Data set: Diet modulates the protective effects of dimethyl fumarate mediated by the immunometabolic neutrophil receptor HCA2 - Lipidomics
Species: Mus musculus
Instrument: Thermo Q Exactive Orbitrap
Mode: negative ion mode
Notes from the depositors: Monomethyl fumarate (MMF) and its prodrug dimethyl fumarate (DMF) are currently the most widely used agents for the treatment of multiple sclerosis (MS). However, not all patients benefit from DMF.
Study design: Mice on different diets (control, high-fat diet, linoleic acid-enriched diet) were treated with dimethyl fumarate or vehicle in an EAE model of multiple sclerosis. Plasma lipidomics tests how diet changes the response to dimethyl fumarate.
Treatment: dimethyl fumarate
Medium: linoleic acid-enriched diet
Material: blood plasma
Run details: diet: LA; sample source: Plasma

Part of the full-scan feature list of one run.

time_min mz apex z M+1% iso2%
9.10 792.529 1.2e6 - - -
9.10 689.560 1.1e6 1 36 -
9.10 2387.669 1.1e6 - - -
9.15 859.534 5.0e7 1 51 14
9.15 885.550 2.5e7 1 50 15
9.15 1586.134 2.2e7 1 100 51
9.15 830.534 6.9e6 1 44 -
9.15 798.530 3.6e6 1 46 -
9.15 774.538 3.1e6 - - -
9.21 738.509 1.3e8 1 47 11
9.21 822.529 1.3e7 1 49 17
9.21 909.550 9.5e6 1 50 19
9.21 2370.704 3.4e6 1 65 47
9.21 806.495 2.4e6 - - -
9.21 1496.068 2.3e6 1 79 -
9.21 714.509 1.5e6 - - -
9.28 1612.144 6.8e6 - - -
9.28 554.515 3.2e6 - - -
9.28 600.521 2.8e6 1 39 -
9.28 1654.124 2.6e6 1 82 48
9.28 1522.084 1.9e6 1 105 49
9.34 814.561 2.3e6 1 49 -
9.34 864.576 1.5e6 - - -
9.34 1680.138 1.3e6 1 96 60
9.34 876.577 1.2e6 - - -
9.40 764.524 2.2e7 1 48 -
9.40 835.534 1.7e7 1 49 15
9.40 780.519 3.5e6 1 46 14
9.40 761.582 1.6e6 1 44 -
9.46 840.576 3.8e6 1 55 -
9.46 1476.857 3.2e6 1 81 42
9.46 1556.168 2.6e6 - - -
9.52 797.605 1.2e8 1 45 13
9.52 737.584 1.7e7 1 42 11
9.52 796.600 7.5e6 - - -
9.52 714.509 7.2e6 1 39 12
9.52 1605.179 5.6e6 1 100 50
9.52 836.581 4.0e6 1 53 14
9.52 1660.153 3.1e6 1 105 81
9.52 1550.207 2.8e6 - - -
9.52 920.564 2.7e6 1 58 -
9.52 866.593 2.4e6 1 44 -
9.52 2389.749 1.2e6 1 97 67
9.52 811.619 1.1e6 - - -
9.57 828.577 2.0e8 1 50 14
9.57 852.577 1.3e8 1 53 -
9.57 768.555 2.1e7 1 48 12
9.57 792.555 1.1e7 1 54 -
9.57 1693.126 8.9e6 1 103 72
9.57 1636.151 7.6e6 1 109 -
9.57 1613.154 6.4e6 1 56 21
9.57 1581.180 6.2e6 1 99 49
9.57 1643.109 1.9e6 1 76 48
9.57 2476.689 1.7e6 1 134 -
9.63 885.550 4.2e8 1 53 16
9.63 1669.126 1.6e7 1 97 56
9.63 1772.104 1.0e7 1 104 57
9.63 790.561 8.7e6 1 45 -
9.63 953.538 5.8e6 1 60 20
9.63 730.540 1.5e6 1 39 -
9.63 2452.689 1.5e6 1 140 -
9.63 1737.113 1.4e6 1 120 65
9.63 2555.670 1.4e6 1 160 -
9.63 862.597 1.4e6 1 82 -
9.63 1794.086 1.2e6 1 100 66
9.70 878.592 2.3e7 1 55 17
9.70 746.514 7.9e6 1 47 -
9.70 810.566 3.6e6 1 44 -
9.70 740.524 3.5e6 1 42 -
9.70 1719.141 1.6e6 1 109 54
9.77 854.590 4.9e7 1 49 -
9.77 794.569 4.0e6 1 44 -
9.77 736.551 1.3e6 1 36 -
9.82 840.577 8.8e6 1 50 -
9.82 851.629 2.2e6 1 46 -
9.82 922.580 2.1e6 1 55 17
9.82 772.530 2.0e6 1 53 -
9.88 861.551 1.9e7 1 52 15
9.88 810.530 2.1e6 1 53 -
9.88 929.539 1.3e6 1 48 -
10.00 709.553 6.1e6 1 43 11
10.00 764.525 5.9e6 1 48 -
10.00 848.546 1.3e6 1 55 -
10.10 812.583 2.0e7 1 52 14
10.10 816.578 1.8e7 1 50 -
10.10 873.551 3.4e6 1 49 17
10.10 752.561 2.6e6 1 45 12
10.10 756.556 2.1e6 1 47 -
10.10 884.564 1.2e6 - - -
10.16 838.597 1.6e7 1 52 14
10.16 1622.173 2.2e6 1 90 54
10.16 1600.155 1.9e6 1 95 48
10.16 1596.158 1.8e6 1 91 49
10.16 964.552 1.5e6 1 53 15
10.16 790.539 1.4e6 1 54 -
10.16 806.536 1.1e6 1 48 -
10.16 766.537 1.1e6 - - -
10.22 828.578 2.4e8 1 50 14
10.22 768.556 2.8e7 1 47 12
10.22 1612.152 1.6e7 1 99 56
10.22 473.400 1.4e7 1 36 -
10.22 722.514 9.0e6 1 46 13
10.22 896.564 8.1e6 1 52 16
10.22 842.592 4.5e6 1 48 16
10.22 1680.140 3.6e6 1 110 50
10.22 2395.722 2.1e6 1 154 109
10.22 1706.156 1.2e6 1 101 54
10.22 1748.127 1.2e6 1 91 54
10.29 854.592 6.0e7 1 52 16
10.29 1662.169 7.8e6 1 110 75
10.29 1638.167 5.6e6 1 104 -
10.29 794.572 5.0e6 1 51 15
10.29 748.530 3.5e6 1 52 -
10.29 1730.156 1.9e6 1 100 72
10.29 774.530 1.4e6 1 44 -
10.29 2446.737 1.4e6 1 109 81
10.35 878.593 1.3e8 1 54 17
10.35 818.572 8.3e6 1 58 13
10.35 946.580 5.2e6 1 53 -
10.35 1688.184 3.3e6 1 112 -
10.35 1609.192 1.9e6 1 89 46
10.35 904.608 1.7e6 1 67 21
10.35 892.608 1.5e6 1 51 -
10.35 1562.130 1.2e6 1 114 -
10.41 778.562 5.0e7 1 45 12
10.41 775.598 2.8e7 1 49 12
10.41 887.566 1.6e7 1 51 14
10.41 718.540 8.2e6 1 43 -
10.41 911.566 7.7e6 1 59 18
10.41 715.576 7.5e6 1 45 12
10.41 582.511 2.8e6 - - -
10.41 788.582 2.5e6 1 44 -
10.41 801.615 2.0e6 1 52 -
10.48 824.545 1.8e7 1 48 15
10.48 1538.134 5.9e6 1 91 44
10.48 1452.858 5.7e6 1 90 35
10.48 1640.176 3.1e6 - - -
10.48 1535.174 3.1e6 1 91 -
10.48 1588.151 2.9e6 1 101 -
10.48 2298.710 2.0e6 - - -
10.48 2398.736 1.8e6 - - -
10.48 1647.144 1.5e6 1 83 47
10.54 804.578 8.2e8 1 48 13
10.54 744.556 1.2e8 1 46 12
10.54 1564.153 1.2e8 1 96 49
10.54 2323.720 2.1e7 1 137 -
10.54 1632.138 5.7e6 1 91 48
10.54 848.603 2.7e6 1 55 13
10.54 745.504 1.8e6 1 35 -
10.54 1578.166 1.3e6 1 117 -
10.54 1584.118 1.2e6 - - -
10.60 872.564 9.4e6 1 53 14
10.60 818.593 7.2e6 1 56 17
10.60 804.656 5.3e6 1 44 14
10.60 804.640 4.1e6 1 44 -
10.60 1426.842 3.8e6 1 78 36
10.60 2391.705 2.0e6 1 147 107
10.60 794.544 1.7e6 - - -
10.60 724.530 1.2e6 - - -
10.60 258.309 1.1e6 - - -
10.67 1590.167 2.2e7 1 94 51
10.67 2349.734 5.3e6 1 143 98
10.67 1658.156 1.8e6 1 95 54
10.67 740.524 1.6e6 1 61 -
10.72 2373.734 2.3e6 1 145 -
10.72 772.578 1.9e6 - - -
10.72 827.628 1.6e6 1 49 -
10.79 1614.167 2.1e7 1 103 62
10.79 1640.185 1.6e7 1 107 -
10.79 880.607 7.3e6 1 58 20
10.79 1478.873 2.3e6 1 77 32
10.79 2399.753 2.0e6 1 128 -
10.79 2427.764 2.0e6 - - -
10.79 838.597 2.0e6 1 48 -
10.79 1683.160 1.6e6 - - -
10.84 854.593 5.6e8 1 52 16
10.84 1664.185 5.5e7 1 106 58
10.84 794.572 5.2e7 1 46 13
10.84 2473.765 7.3e6 1 156 -
10.84 868.607 5.7e6 1 56 17
10.84 800.546 4.6e6 1 51 -
10.84 790.541 4.0e6 1 45 15
10.84 2423.749 3.6e6 1 154 -
10.84 2449.765 3.2e6 1 145 -
10.84 844.564 1.8e6 1 50 35
10.84 898.619 1.7e6 1 52 16
10.84 801.613 1.5e6 1 55 19
10.84 1690.198 1.3e6 1 99 64
10.84 1708.171 1.2e6 1 110 73
10.89 922.580 1.1e7 1 56 18
10.89 1732.171 4.7e6 1 110 64
10.89 2541.747 1.2e6 1 163 -
10.95 726.590 3.6e6 1 50 -
10.95 990.567 1.2e6 1 58 18
11.01 1697.158 6.7e6 1 104 68
11.01 955.553 4.2e6 1 51 -
11.01 748.530 3.3e6 1 43 -
11.01 913.581 2.5e6 - - -
11.01 1776.138 1.7e6 1 119 -
11.01 1452.856 1.1e6 - - -
11.06 887.566 1.4e8 1 53 15
11.06 1673.158 1.6e7 1 107 56
11.06 1642.193 9.6e6 1 51 27
11.06 1741.143 1.1e6 1 116 66
11.12 830.594 8.1e8 1 50 14
11.12 1616.184 1.1e8 1 99 54
11.12 770.571 9.6e7 1 47 12
11.12 2401.766 1.8e7 1 151 -
11.12 844.607 7.9e6 1 49 16
11.12 716.524 4.1e6 1 41 10
11.12 2426.769 3.6e6 1 104 78
11.12 2458.736 3.5e6 1 137 -
11.12 1590.169 2.6e6 1 94 49
11.12 874.617 2.4e6 1 48 15
11.19 820.563 2.0e6 1 71 53
11.19 1630.199 1.4e6 1 102 42
11.19 771.518 1.2e6 1 64 17
11.24 898.580 1.2e7 1 54 17
11.24 1684.172 6.5e6 1 99 55
11.24 2469.750 2.3e6 1 135 -
11.24 742.540 2.1e6 1 49 -
11.29 2337.714 1.3e6 1 134 -
11.34 766.541 5.3e7 1 49 12
11.34 1552.132 6.4e6 1 89 47
11.34 1752.158 1.4e6 1 93 55
11.34 1620.113 1.3e6 1 95 57
11.39 863.566 1.3e7 1 50 16
11.39 842.592 3.5e6 1 55 -
11.39 1466.874 2.7e6 1 82 34
11.39 834.527 2.6e6 1 45 14
11.45 853.645 6.6e6 1 52 14
11.45 808.552 3.1e6 1 46 -
11.45 966.568 2.9e6 1 55 16
11.51 471.385 1.3e6 - - -
11.51 1034.556 1.2e6 1 58 20
11.57 1498.900 2.2e6 1 82 41
11.62 840.614 3.2e6 1 53 -
11.62 1666.200 2.0e6 1 116 -
11.62 814.599 1.8e6 1 43 8
11.62 906.623 1.7e6 1 58 15
11.62 866.629 1.5e6 1 53 -
11.62 1440.859 1.3e6 1 78 39
11.62 1016.584 1.2e6 1 56 -
11.68 880.608 1.0e8 1 54 18
11.68 742.541 1.8e7 1 46 -
11.68 948.596 5.2e6 1 58 21
11.68 1716.216 2.6e6 1 119 72
11.68 1642.200 2.2e6 1 98 50
11.68 750.545 2.1e6 1 45 13
11.68 894.623 1.3e6 1 50 17
11.68 788.583 1.2e6 1 29 -
11.68 1554.147 1.1e6 1 114 -
11.73 856.609 2.0e8 1 53 16
11.73 796.587 1.8e7 1 49 14
11.73 818.593 1.2e7 1 51 58
11.73 1668.215 1.1e7 1 100 56
11.73 1692.216 9.6e6 1 103 64
11.73 1760.202 2.3e6 1 103 58
11.73 870.622 1.9e6 1 54 18
11.73 758.572 1.5e6 1 43 -
11.73 2503.810 1.3e6 1 158 -
11.73 864.612 1.3e6 1 57 -
11.73 2479.809 1.3e6 1 146 109
11.73 1630.200 1.1e6 1 111 62
11.80 924.596 9.4e6 1 53 15
11.80 1736.202 3.0e6 1 104 54
11.85 774.545 6.9e6 1 50 17
11.85 1804.189 1.2e6 1 102 58
11.91 764.583 3.7e6 1 43 10
11.96 730.577 1.3e6 1 48 11
11.96 826.562 1.2e6 1 55 -
12.01 790.599 9.9e6 1 49 13
12.01 992.584 3.2e6 1 58 17
12.07 868.608 3.3e6 1 54 -
12.07 1060.572 1.6e6 1 56 16
12.16 792.557 2.7e6 1 52 15
12.21 889.584 6.2e6 1 55 17
12.21 768.557 2.6e6 1 45 -
12.21 700.531 1.8e6 1 47 10
12.24 776.562 4.2e6 1 50 16
12.35 844.609 1.1e7 1 50 15
12.35 840.615 6.4e6 1 53 15
12.41 750.545 1.4e7 1 46 12
12.41 882.624 1.1e7 1 53 16
12.41 802.562 1.5e6 1 49 -
12.47 856.609 1.9e8 1 53 16
12.47 1480.890 5.5e7 1 81 39
12.47 796.587 1.6e7 1 49 14
12.47 924.596 1.1e7 1 51 16
12.47 1668.216 1.0e7 1 104 57
12.47 1736.203 3.3e6 1 104 64
12.47 2292.489 2.6e6 1 163 -
12.47 870.623 2.2e6 1 50 -
12.47 1548.876 1.9e6 1 85 45
12.47 1481.390 1.9e6 1 51 -
12.47 1168.749 1.7e6 2 138 -
12.47 1574.552 1.6e6 2 162 -
12.47 1804.188 1.4e6 1 97 51
12.54 915.598 2.0e6 1 61 -
12.60 829.646 1.7e7 1 54 16
12.60 769.624 2.7e6 1 48 14
12.60 897.633 1.9e6 - - -
12.60 1641.255 1.2e6 1 89 -
12.66 610.542 2.1e6 1 43 -
12.66 874.579 1.3e6 1 50 -
12.66 564.537 1.2e6 - - -
12.72 1454.874 3.1e7 1 81 38
12.72 806.593 2.4e7 1 49 13
12.72 803.630 1.1e7 1 49 14
12.72 746.572 3.0e6 1 46 -
12.72 743.607 2.3e6 1 45 -
12.72 1522.860 1.4e6 - - -
12.72 816.615 1.2e6 1 53 -
12.77 1594.196 2.3e6 1 104 56
12.77 1645.217 2.0e6 1 150 -
12.77 860.629 1.7e6 1 26 -
12.77 2242.472 1.3e6 1 117 81
12.77 1591.237 1.3e6 1 92 45
12.83 832.609 4.8e8 1 50 14
12.83 772.587 5.4e7 1 46 13
12.83 1620.215 5.2e7 1 97 52
12.83 2407.813 8.1e6 1 144 -
12.83 846.622 5.0e6 1 50 15
12.83 822.581 1.6e6 1 54 51
12.83 876.635 1.6e6 1 40 16
12.83 726.546 1.5e6 1 45 -
12.83 978.541 1.2e6 1 50 20
12.87 900.596 1.5e7 1 56 15
12.87 1688.203 7.0e6 1 104 57
12.87 752.561 3.8e6 1 46 12
12.87 832.692 2.7e6 1 46 15
12.87 2475.797 2.1e6 1 164 -
12.87 832.674 1.5e6 - - -
12.94 855.660 2.6e7 1 52 15
12.94 1643.269 4.6e6 1 97 52
12.94 768.556 3.4e6 1 55 16
12.94 2430.865 1.1e6 1 138 -
12.98 795.639 3.1e6 1 54 17
12.98 923.649 1.8e6 1 56 18
12.98 971.664 1.3e6 1 71 21
12.98 1711.254 1.1e6 1 98 47
13.04 1756.190 2.4e6 1 100 54
13.04 572.432 1.2e6 1 41 -
13.09 968.583 4.0e6 1 54 18
13.16 780.637 2.5e6 1 48 15
13.16 1036.572 1.9e6 1 50 16
13.22 826.644 3.8e6 1 54 15
13.22 1482.904 1.7e6 1 76 38
13.26 858.625 2.1e7 1 52 16
13.26 829.647 7.1e6 1 52 15
13.26 800.629 5.7e6 1 50 14
13.26 754.622 4.0e6 1 46 15
13.26 926.614 2.8e6 1 50 15
13.26 882.625 2.5e6 1 60 -
13.26 776.562 2.3e6 1 48 -
13.26 798.604 1.6e6 1 43 -
13.26 994.601 1.4e6 1 52 17
13.26 897.634 1.2e6 1 46 14
13.26 769.624 1.1e6 1 47 13
13.38 744.558 3.4e6 1 47 11
13.53 852.661 2.2e6 1 55 17
13.77 875.690 1.2e6 1 50 16
13.82 843.666 8.5e6 1 51 15
13.82 911.651 1.6e6 1 53 15
13.82 826.646 1.6e6 1 50 15
13.82 783.641 1.2e6 1 50 12
13.88 1468.894 1.7e7 1 83 39
13.88 842.676 6.5e6 - - -
13.88 888.682 4.0e6 1 54 17
13.88 1536.881 2.3e6 1 91 43
14.02 778.580 1.4e6 1 48 13
14.10 816.661 2.0e6 - - -
14.10 752.564 1.3e6 1 48 -
14.10 862.667 1.2e6 1 53 15
14.14 817.649 2.0e6 1 48 13
14.18 846.627 4.1e6 1 52 15
14.18 884.643 3.3e6 1 63 20
14.23 802.580 1.9e6 1 54 -
14.31 840.661 1.4e6 1 52 -
14.35 872.687 3.2e6 1 55 17
14.35 826.682 2.1e6 1 54 15
14.44 529.464 1.4e7 1 39 8
14.44 780.595 1.2e6 1 49 15
14.51 843.663 4.1e6 1 51 15
14.51 754.579 1.2e6 1 49 -
14.51 814.645 1.1e6 1 48 -
14.56 728.563 2.2e6 1 43 -
14.56 846.671 2.1e6 1 52 15
14.56 800.665 1.6e6 1 50 15
14.61 804.594 2.5e6 1 53 16
14.71 1129.625 1.9e6 1 56 20
14.71 1197.613 1.2e6 1 63 -
14.75 993.650 6.1e6 1 58 18
14.75 778.576 4.9e6 1 50 -
14.75 1061.638 3.2e6 1 52 16
14.75 868.644 2.1e6 1 57 -
14.75 1874.309 1.6e6 1 95 60
14.80 857.676 2.6e8 1 55 16
14.80 797.653 3.3e7 1 52 14
14.80 925.663 2.5e7 1 55 16
